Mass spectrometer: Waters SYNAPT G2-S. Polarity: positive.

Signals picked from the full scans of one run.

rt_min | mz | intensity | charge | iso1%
7.39 | 187.123 | 1.5e2 | - | -
7.40 | 611.245 | 2.8e2 | - | -
7.40 | 381.177 | 2.7e2 | - | -
7.40 | 177.947 | 1.8e2 | - | -
7.40 | 1035.551 | 1.7e2 | - | -
7.40 | 102.954 | 1.6e2 | - | -
7.40 | 857.745 | 1.2e2 | - | -
7.42 | 616.172 | 5.2e2 | - | -
7.42 | 921.714 | 5.1e2 | - | -
7.42 | 249.183 | 4.0e2 | - | -
7.42 | 1084.302 | 3.2e2 | - | -
7.42 | 71.940 | 1.8e2 | - | -
7.42 | 896.697 | 1.7e2 | - | -
7.42 | 230.890 | 1.5e2 | - | -
7.42 | 81.069 | 1.4e2 | - | -
7.43 | 991.558 | 8.1e2 | 1 | 72
7.43 | 401.211 | 6.8e2 | 1 | 22
7.43 | 209.152 | 3.8e2 | - | -
7.43 | 997.550 | 3.0e2 | - | -
7.43 | 243.081 | 2.9e2 | - | -
7.43 | 255.156 | 2.2e2 | - | -
7.43 | 199.179 | 1.6e2 | - | -
7.43 | 289.175 | 1.5e2 | - | -
7.45 | 172.169 | 1.1e3 | - | -
7.45 | 904.733 | 6.1e2 | - | -
7.45 | 171.136 | 1.6e2 | - | -
7.45 | 97.961 | 1.4e2 | - | -
7.47 | 149.023 | 5.0e2 | - | -
7.47 | 235.168 | 2.6e2 | - | -
7.47 | 307.857 | 2.6e2 | - | -
7.47 | 110.960 | 2.1e2 | - | -
7.47 | 186.956 | 2.1e2 | - | -
7.47 | 261.130 | 2.0e2 | - | -
7.47 | 301.160 | 1.3e2 | - | -
7.49 | 881.763 | 3.4e2 | - | -
7.49 | 299.178 | 2.7e2 | - | -
7.51 | 1017.324 | 8.1e2 | 2 | 88
7.51 | 1018.080 | 7.3e2 | - | -
7.51 | 290.857 | 2.3e2 | - | -
7.51 | 883.761 | 1.4e2 | - | -
7.51 | 114.971 | 1.3e2 | - | -
7.54 | 141.982 | 6.0e2 | - | -
7.54 | 96.971 | 3.1e2 | - | -
7.54 | 225.909 | 1.5e2 | - | -
7.54 | 218.151 | 1.1e2 | - | -
7.56 | 348.988 | 9.8e2 | - | -
7.56 | 350.985 | 7.7e2 | - | -
7.56 | 640.314 | 7.0e2 | - | -
7.56 | 329.003 | 7.0e2 | - | -
7.56 | 327.005 | 6.2e2 | - | -
7.56 | 176.988 | 5.6e2 | - | -
7.56 | 182.961 | 2.8e2 | - | -
7.56 | 233.077 | 2.5e2 | - | -
7.56 | 317.132 | 2.3e2 | - | -
7.56 | 187.125 | 1.6e2 | - | -
7.56 | 158.096 | 1.4e2 | - | -
7.56 | 923.715 | 1.1e2 | - | -
7.58 | 280.097 | 4.1e2 | - | -
7.58 | 109.101 | 1.8e2 | - | -
7.60 | 476.165 | 1.0e3 | - | -
7.60 | 881.751 | 4.2e2 | - | -
7.60 | 419.167 | 2.5e2 | - | -
7.63 | 350.252 | 2.3e2 | - | -
7.63 | 104.008 | 2.0e2 | - | -
7.63 | 281.102 | 1.7e2 | - | -
7.63 | 429.237 | 1.4e2 | - | -
7.64 | 895.693 | 4.2e2 | - | -
7.64 | 257.133 | 2.0e2 | - | -
7.64 | 279.863 | 1.5e2 | - | -
7.64 | 97.991 | 1.2e2 | - | -
7.66 | 136.921 | 2.7e2 | - | -
7.66 | 337.270 | 2.3e2 | - | -
7.66 | 615.404 | 2.1e2 | - | -
7.66 | 97.953 | 2.0e2 | - | -
7.66 | 199.178 | 2.0e2 | - | -
7.66 | 97.962 | 1.5e2 | - | -
7.66 | 144.080 | 1.2e2 | - | -
7.67 | 117.959 | 4.1e2 | - | -
7.67 | 228.267 | 3.9e2 | - | -
7.67 | 447.346 | 3.3e2 | - | -
7.67 | 214.917 | 2.8e2 | - | -
7.67 | 307.247 | 2.2e2 | - | -
7.67 | 460.852 | 1.7e2 | - | -
7.67 | 635.165 | 1.2e2 | - | -
7.67 | 105.069 | 9.1e1 | - | -
7.69 | 215.125 | 8.1e2 | 1 | 13
7.69 | 272.293 | 6.0e2 | - | -
7.69 | 189.162 | 2.8e2 | - | -
7.69 | 133.064 | 2.4e2 | - | -
7.69 | 905.740 | 2.3e2 | - | -
7.69 | 149.132 | 2.1e2 | - | -
7.69 | 900.792 | 2.1e2 | - | -
7.69 | 351.155 | 2.0e2 | - | -
7.69 | 137.963 | 1.9e2 | - | -
7.69 | 149.906 | 1.6e2 | - | -
7.71 | 173.077 | 3.0e2 | - | -
7.71 | 239.087 | 2.0e2 | - | -
7.71 | 105.034 | 1.7e2 | - | -
7.71 | 121.100 | 1.1e2 | - | -
7.73 | 921.716 | 7.3e2 | 1 | 29
7.73 | 249.186 | 1.4e2 | - | -
7.73 | 149.095 | 1.1e2 | - | -
7.73 | 275.124 | 1.1e2 | - | -
7.74 | 347.216 | 1.1e3 | - | -
7.74 | 460.353 | 4.0e2 | - | -
7.74 | 460.188 | 3.2e2 | - | -
7.74 | 921.700 | 3.0e2 | - | -
7.74 | 161.095 | 1.7e2 | - | -
7.76 | 332.313 | 4.0e2 | - | -
7.76 | 413.265 | 2.9e2 | - | -
7.76 | 257.136 | 1.7e2 | - | -
7.76 | 271.150 | 1.7e2 | - | -
7.76 | 267.157 | 1.6e2 | - | -
7.76 | 178.121 | 1.2e2 | - | -
7.78 | 247.890 | 2.3e2 | - | -
7.78 | 140.991 | 2.2e2 | - | -
7.78 | 303.119 | 2.1e2 | - | -
7.78 | 241.883 | 1.3e2 | - | -
7.81 | 72.937 | 4.9e2 | - | -
7.81 | 429.236 | 1.3e2 | - | -
7.81 | 571.467 | 9.9e1 | - | -
7.82 | 785.268 | 6.0e2 | 1 | 53
7.82 | 769.296 | 4.6e2 | - | -
7.82 | 243.882 | 3.3e2 | - | -
7.82 | 191.179 | 2.5e2 | - | -
7.82 | 250.176 | 2.4e2 | - | -
7.82 | 896.698 | 2.2e2 | - | -
7.82 | 922.713 | 2.0e2 | - | -
7.84 | 209.188 | 1.0e3 | - | -
7.84 | 785.276 | 5.6e2 | 1 | 57
7.84 | 272.293 | 5.3e2 | - | -
7.84 | 95.085 | 1.9e2 | - | -
7.85 | 409.171 | 8.0e2 | - | -
7.85 | 262.856 | 2.2e2 | - | -
7.85 | 576.502 | 1.3e2 | - | -
7.87 | 99.512 | 1.8e2 | - | -
7.87 | 529.267 | 1.7e2 | - | -
7.90 | 239.160 | 7.0e2 | - | -
7.90 | 251.162 | 5.6e2 | - | -
7.90 | 257.098 | 3.0e2 | - | -
7.90 | 102.954 | 2.0e2 | - | -
7.90 | 144.981 | 1.6e2 | - | -
7.90 | 926.814 | 1.1e2 | - | -
7.92 | 97.028 | 6.0e2 | - | -
7.92 | 308.117 | 4.1e2 | - | -
7.92 | 57.069 | 3.8e2 | - | -
7.92 | 211.095 | 3.6e2 | - | -
7.92 | 242.079 | 3.0e2 | - | -
7.92 | 170.096 | 2.8e2 | - | -
7.92 | 206.051 | 2.0e2 | - | -
7.92 | 231.053 | 2.0e2 | - | -
7.95 | 313.162 | 9.3e2 | - | -
7.95 | 229.105 | 5.8e2 | - | -
7.95 | 303.073 | 5.4e2 | - | -
7.95 | 630.191 | 5.3e2 | - | -
7.95 | 693.220 | 4.6e2 | - | -
7.95 | 739.232 | 4.5e2 | - | -
7.95 | 81.033 | 3.2e2 | - | -
7.95 | 199.179 | 1.7e2 | - | -
7.95 | 107.085 | 1.2e2 | - | -
7.98 | 249.181 | 2.1e2 | - | -
7.98 | 232.889 | 1.4e2 | - | -
8.00 | 177.126 | 2.2e2 | - | -
8.00 | 602.517 | 2.1e2 | - | -
8.03 | 135.116 | 4.1e2 | - | -
8.03 | 213.144 | 3.9e2 | - | -
8.03 | 535.330 | 3.3e2 | - | -
8.03 | 261.108 | 2.7e2 | - | -
8.03 | 147.117 | 1.7e2 | - | -
8.03 | 290.855 | 1.7e2 | - | -
8.03 | 233.151 | 1.2e2 | - | -
8.05 | 329.228 | 7.3e2 | - | -
8.05 | 143.980 | 2.5e2 | - | -
8.05 | 946.729 | 1.9e2 | - | -
8.05 | 195.120 | 1.3e2 | - | -
8.05 | 124.955 | 1.1e2 | - | -
8.06 | 119.084 | 3.7e2 | - | -
8.06 | 239.160 | 3.5e2 | - | -
8.06 | 195.100 | 3.0e2 | - | -
8.06 | 314.279 | 2.5e2 | - | -
8.06 | 257.134 | 2.1e2 | - | -
8.06 | 674.505 | 1.9e2 | - | -
8.06 | 99.511 | 1.7e2 | - | -
8.08 | 377.165 | 4.9e2 | - | -
8.08 | 285.094 | 3.9e2 | - | -
8.08 | 149.131 | 1.7e2 | - | -
8.11 | 353.206 | 7.8e2 | - | -
8.11 | 191.178 | 4.6e2 | - | -
8.11 | 873.774 | 4.3e2 | - | -
8.11 | 599.491 | 3.6e2 | - | -
8.11 | 235.166 | 2.5e2 | - | -
8.11 | 121.100 | 1.9e2 | - | -
8.11 | 315.177 | 1.9e2 | - | -
8.11 | 279.229 | 1.5e2 | - | -
8.11 | 105.953 | 1.3e2 | - | -
8.11 | 138.972 | 1.2e2 | - | -
8.13 | 285.091 | 8.9e2 | - | -
8.13 | 415.318 | 2.2e2 | - | -
8.13 | 187.125 | 1.4e2 | - | -
8.13 | 99.935 | 1.0e2 | - | -
